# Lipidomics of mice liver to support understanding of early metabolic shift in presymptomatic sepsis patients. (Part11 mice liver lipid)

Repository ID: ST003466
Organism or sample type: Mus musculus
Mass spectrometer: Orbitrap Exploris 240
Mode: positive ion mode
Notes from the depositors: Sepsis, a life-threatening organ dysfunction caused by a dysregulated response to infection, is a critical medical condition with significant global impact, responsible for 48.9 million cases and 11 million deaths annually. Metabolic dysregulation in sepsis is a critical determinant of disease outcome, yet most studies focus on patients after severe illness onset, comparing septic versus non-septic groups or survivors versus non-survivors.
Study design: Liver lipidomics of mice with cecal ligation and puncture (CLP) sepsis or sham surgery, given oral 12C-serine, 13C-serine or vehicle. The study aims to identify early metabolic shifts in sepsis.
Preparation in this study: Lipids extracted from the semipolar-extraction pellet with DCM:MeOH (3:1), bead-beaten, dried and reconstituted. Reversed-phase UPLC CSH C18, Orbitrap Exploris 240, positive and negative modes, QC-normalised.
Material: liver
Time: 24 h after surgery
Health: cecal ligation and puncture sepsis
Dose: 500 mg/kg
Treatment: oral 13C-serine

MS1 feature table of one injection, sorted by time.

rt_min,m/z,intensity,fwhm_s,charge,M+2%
1.41,228.105,1.6e5,72,-,-
1.41,505.082,1.5e5,3,-,-
1.41,229.001,1.5e5,3,-,-
1.41,375.095,1.5e5,3,-,-
1.41,462.146,1.4e5,3,-,-
1.41,936.568,1.4e5,6,-,-
1.41,322.078,1.2e5,3,-,-
1.42,548.301,9.9e5,3,1,-
1.42,467.125,7.7e5,3,1,-
1.42,256.300,6.7e5,3,1,-
1.42,576.332,5.9e5,3,1,-
1.42,203.086,3.4e5,7,-,-
1.42,548.371,2.6e5,4,-,-
1.42,570.458,2.4e5,17,1,-
1.42,590.348,1.6e5,3,-,-
1.42,624.388,1.3e5,7,-,-
1.43,468.390,4.3e5,4,1,-
1.43,560.386,3.4e5,3,-,-
1.43,636.423,1.8e5,6,-,-
1.45,462.379,2.5e5,3,-,-
1.45,620.392,2.3e5,7,-,-
1.45,439.303,1.7e5,3,-,-
1.45,399.311,1.6e5,4,-,-
1.45,583.324,1.5e5,3,-,-
1.45,239.149,1.1e5,36,-,-
1.47,487.353,4.2e5,3,1,-
1.47,424.363,2.9e5,4,1,-
1.48,646.408,1.7e5,5,1,-
1.49,482.405,2.6e5,21,-,-
1.49,502.291,1.3e5,4,1,-
1.50,368.352,4.8e5,4,1,-
1.50,387.205,1.9e5,3,1,-
1.50,363.310,1.4e5,5,-,-
1.50,380.337,1.3e5,5,-,-
1.51,548.371,5.1e5,5,1,7
1.51,523.098,2.0e5,3,1,24
1.51,540.124,1.4e5,3,1,28
1.55,412.379,2.7e5,3,1,-
1.55,319.284,1.4e5,4,1,-
1.56,654.332,1.0e6,3,1,9
